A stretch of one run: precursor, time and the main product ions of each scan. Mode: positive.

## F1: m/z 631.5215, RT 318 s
205.082 17
207.095 15
315.189 15
317.177 26
319.225 96
320.224 28
333.205 100
335.188 24
336.193 26
354.203 17

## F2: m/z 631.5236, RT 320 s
205.082 28
248.132 20
317.176 42
319.223 95
320.225 47
325.163 20
333.201 100
334.205 24
335.188 32
336.199 20

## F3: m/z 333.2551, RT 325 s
133.060 19
205.081 34
207.099 100
245.114 15
246.155 44
247.131 62
275.202 17
287.158 26
315.191 22
331.186 21

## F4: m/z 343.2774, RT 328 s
82.095 37
136.064 37
199.068 35
243.063 34
253.084 36
256.152 34
273.141 38
296.908 34
341.206 100
341.258 48

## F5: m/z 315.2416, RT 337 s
145.100 44
150.138 24
153.123 36
187.145 26
195.143 41
275.116 28
277.215 100
278.221 27
295.222 38
313.174 38

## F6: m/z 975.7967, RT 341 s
251.093 31
269.105 46
287.115 15
333.172 53
334.173 14
351.182 100
352.187 44
369.193 53
463.234 21
545.313 49

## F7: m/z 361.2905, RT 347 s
189.086 75
193.079 39
229.073 22
230.128 100
231.137 31
233.110 36
233.170 18
277.211 17
359.174 18
359.217 36

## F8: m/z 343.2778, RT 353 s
147.079 3
167.106 3
176.114 3
185.048 3
222.069 3
226.117 3
240.229 3
280.142 3
325.214 17
341.208 100

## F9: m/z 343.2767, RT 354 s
132.087 4
237.112 4
247.079 5
269.147 4
300.161 6
302.006 4
325.216 9
331.692 5
339.188 5
341.208 100

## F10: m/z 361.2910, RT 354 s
145.101 39
149.096 38
221.088 39
230.131 100
239.003 42
271.133 75
273.143 37
293.871 38
359.184 51
359.213 77

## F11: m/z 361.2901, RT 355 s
189.091 28
230.128 89
231.134 31
255.172 31
262.113 29
271.129 29
272.138 27
333.212 24
341.176 69
359.214 100

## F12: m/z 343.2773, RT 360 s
147.891 9
215.180 11
271.210 9
280.029 11
303.228 20
325.214 100
326.216 24
330.073 9
330.862 10
341.207 86

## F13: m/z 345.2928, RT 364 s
105.926 17
157.100 29
205.115 23
243.101 17
303.214 20
325.213 38
327.231 17
328.135 17
343.222 100
343.259 38

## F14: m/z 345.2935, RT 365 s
167.104 13
239.015 15
269.149 19
299.194 19
303.242 19
316.101 13
325.209 30
327.228 25
343.221 100
343.345 13

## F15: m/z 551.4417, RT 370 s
174.027 79
236.171 78
288.778 84
349.154 84
354.215 100
365.933 78
457.143 89
469.157 78
471.172 83
499.284 83

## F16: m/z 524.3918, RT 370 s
134.094 40
164.947 26
202.083 40
239.141 25
252.201 26
268.043 25
274.184 28
292.187 100
370.129 35
391.279 43

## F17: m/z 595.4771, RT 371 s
127.040 73
171.024 64
243.109 82
280.922 72
321.181 59
339.141 60
347.164 69
469.253 100
529.140 64
557.350 61

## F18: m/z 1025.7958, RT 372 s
133.983 6
226.947 6
271.098 9
357.171 8
375.183 11
524.308 100
525.311 50
526.318 15
615.573 6
793.422 5

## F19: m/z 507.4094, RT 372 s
239.093 38
243.125 40
335.182 43
344.176 40
360.199 50
413.178 40
421.218 100
433.111 38
466.239 45
505.288 58

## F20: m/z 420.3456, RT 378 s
107.086 69
144.100 75
187.106 69
190.134 76
307.225 66
319.218 100
357.171 69
360.286 82
371.203 81
398.695 79

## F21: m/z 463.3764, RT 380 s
134.096 66
140.150 58
161.139 66
211.069 68
215.086 79
219.096 89
229.074 99
312.186 58
338.169 100
353.199 78

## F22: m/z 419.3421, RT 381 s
111.039 65
293.138 90
307.161 100
319.154 90
344.226 68
345.242 70
358.182 65
375.178 73
376.162 64
377.201 85

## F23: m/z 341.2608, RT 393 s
141.088 63
159.118 54
199.105 57
255.201 56
269.104 70
279.064 61
291.158 54
301.214 54
339.186 88
339.264 100

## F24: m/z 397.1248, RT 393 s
133.063 62
199.114 55
222.081 54
269.151 100
302.175 52
303.190 53
319.223 62
342.048 55
348.163 57
355.202 57

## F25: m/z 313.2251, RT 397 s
117.071 64
136.969 67
149.060 74
225.753 66
230.811 67
255.007 91
265.094 68
283.168 74
292.917 78
311.265 100

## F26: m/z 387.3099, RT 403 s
142.018 16
258.161 16
289.143 25
298.144 17
299.157 21
313.182 15
327.040 18
385.177 24
385.242 26
385.288 100

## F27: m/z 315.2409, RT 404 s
144.058 32
193.193 29
204.895 26
249.941 39
258.925 28
262.044 39
283.179 31
287.205 28
313.130 47
313.179 100

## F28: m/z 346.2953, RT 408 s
197.128 61
199.153 58
201.155 77
213.005 66
237.082 80
270.315 85
282.999 59
299.201 66
329.247 100
332.139 59

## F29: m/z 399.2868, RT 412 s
311.863 20
321.193 20
330.871 21
333.177 22
357.239 27
363.248 100
364.186 20
364.248 40
374.390 21
397.064 79

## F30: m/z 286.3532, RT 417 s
111.114 12
125.132 12
165.129 19
210.922 13
220.932 13
224.103 13
230.923 14
269.706 13
277.200 14
284.329 100

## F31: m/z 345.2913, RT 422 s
109.097 79
241.237 81
270.302 82
284.192 77
292.941 79
308.075 79
310.224 94
313.383 82
317.335 100
327.249 82

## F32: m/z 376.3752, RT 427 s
157.097 34
276.210 29
276.736 31
285.135 31
291.161 29
297.169 30
309.171 100
312.377 35
371.450 33
374.251 35

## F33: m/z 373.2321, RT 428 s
96.109 68
261.217 56
291.160 100
299.208 54
327.228 54
333.213 54
334.035 69
355.300 59
371.147 76
371.252 54

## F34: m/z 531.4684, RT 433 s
139.039 92
226.957 80
252.864 92
309.173 78
373.808 100
379.095 86
394.884 80
399.871 83
468.126 76
479.210 88

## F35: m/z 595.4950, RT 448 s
105.035 2
301.203 3
317.178 100
318.180 29
319.183 4
321.166 4
323.195 3
335.188 53
336.191 13
337.189 5

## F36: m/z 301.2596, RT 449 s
51.079 65
123.116 74
136.035 63
154.024 69
155.112 74
160.089 91
161.126 72
180.986 66
203.108 100
208.041 79

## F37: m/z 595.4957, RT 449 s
126.926 2
251.969 3
289.142 2
291.984 2
301.195 3
317.178 100
318.180 19
319.184 3
335.188 58
336.191 15

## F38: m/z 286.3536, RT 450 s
96.086 66
143.081 64
215.096 64
224.201 66
226.088 68
254.883 85
267.126 66
269.297 100
284.294 97
284.334 66

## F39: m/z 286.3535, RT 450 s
109.098 21
121.019 23
168.094 25
243.247 26
248.255 22
253.095 25
277.176 25
284.188 30
284.290 51
284.329 100

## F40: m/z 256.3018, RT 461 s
91.124 88
102.086 83
112.118 81
158.965 86
177.106 83
179.980 86
188.984 100
198.937 98
213.927 100
218.969 86

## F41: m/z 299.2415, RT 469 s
115.074 52
153.160 47
187.083 100
213.984 50
214.917 64
216.053 47
237.220 69
240.933 51
256.228 49
256.279 47

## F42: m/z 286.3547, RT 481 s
111.119 57
219.030 52
219.891 56
243.228 100
253.034 60
257.897 59
268.292 55
273.174 60
284.330 99
284.355 80

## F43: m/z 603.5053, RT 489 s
320.197 15
322.895 9
323.190 10
325.209 100
326.217 19
337.210 30
338.208 17
519.012 10
538.161 9
601.626 10

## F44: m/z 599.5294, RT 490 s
101.967 7
199.141 7
206.136 6
233.104 7
319.192 75
320.196 11
321.231 7
337.203 100
338.207 18
355.217 9

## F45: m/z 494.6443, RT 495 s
213.126 43
270.316 58
288.920 100
350.892 47
372.930 48
373.211 48
425.146 47
444.086 44
445.668 55
445.899 51

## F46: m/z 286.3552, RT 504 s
131.082 27
143.082 23
161.094 21
178.166 22
190.999 20
220.938 28
236.128 25
239.156 23
246.922 19
284.292 100

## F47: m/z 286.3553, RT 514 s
203.759 33
220.933 66
229.991 32
240.917 31
243.976 31
268.190 37
268.294 100
269.296 36
284.293 60
284.336 38

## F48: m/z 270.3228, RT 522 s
117.931 39
125.093 50
158.960 100
173.160 36
188.920 48
216.797 56
225.142 54
229.201 39
247.896 44
251.200 51

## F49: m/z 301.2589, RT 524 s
64.964 19
109.111 20
110.105 19
135.116 16
222.225 24
240.241 51
257.245 34
258.250 100
268.737 21
299.220 21

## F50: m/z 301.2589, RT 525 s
96.089 24
109.122 23
137.132 28
140.152 26
240.236 43
257.248 52
258.251 100
270.273 26
275.249 25
278.319 28

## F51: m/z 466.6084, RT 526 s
95.083 64
114.147 59
158.979 67
212.133 74
242.275 61
243.186 100
295.197 65
338.188 80
369.922 65
394.225 64

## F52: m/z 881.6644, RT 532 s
226.951 100
278.901 64
425.897 66
465.239 63
494.570 66
554.271 75
595.345 96
697.375 80
806.358 72
835.738 75

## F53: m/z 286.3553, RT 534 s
66.037 6
66.925 5
113.129 6
220.935 9
224.250 6
233.022 5
239.960 7
265.884 6
268.294 9
284.293 100

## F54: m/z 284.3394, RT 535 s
93.071 34
116.103 41
144.140 32
165.115 37
165.164 50
199.166 40
209.194 37
247.237 100
265.252 71
266.251 34

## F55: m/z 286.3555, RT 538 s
97.898 8
158.158 7
190.027 10
201.061 8
220.935 16
227.037 10
238.072 7
240.229 8
240.995 9
284.294 100

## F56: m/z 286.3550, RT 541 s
99.117 8
187.104 9
196.867 9
220.937 8
220.987 9
223.170 10
226.027 8
241.186 9
284.292 100
284.828 11

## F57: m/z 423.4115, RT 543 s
127.042 57
156.948 62
184.885 56
288.311 59
288.917 100
313.173 57
319.061 60
367.175 56
370.799 59
381.319 63

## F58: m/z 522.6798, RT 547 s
238.148 74
239.920 62
288.913 85
290.861 64
322.272 64
378.778 72
423.341 72
478.510 61
481.291 67
520.585 100

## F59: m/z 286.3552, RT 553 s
68.045 10
96.025 12
141.875 10
174.051 10
204.166 11
240.176 11
265.959 12
272.151 12
284.250 10
284.291 100

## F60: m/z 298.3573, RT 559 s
125.022 4
184.891 5
189.065 5
226.943 4
238.249 4
252.871 4
256.262 100
257.265 16
258.270 12
266.227 6

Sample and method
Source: Cyanobacteria
Acquired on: maXis
Preparation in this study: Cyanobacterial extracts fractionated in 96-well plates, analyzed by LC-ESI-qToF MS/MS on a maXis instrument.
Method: LC-ESI-qToF MS/MS, maXis
Project: Cyanobacteria
Repository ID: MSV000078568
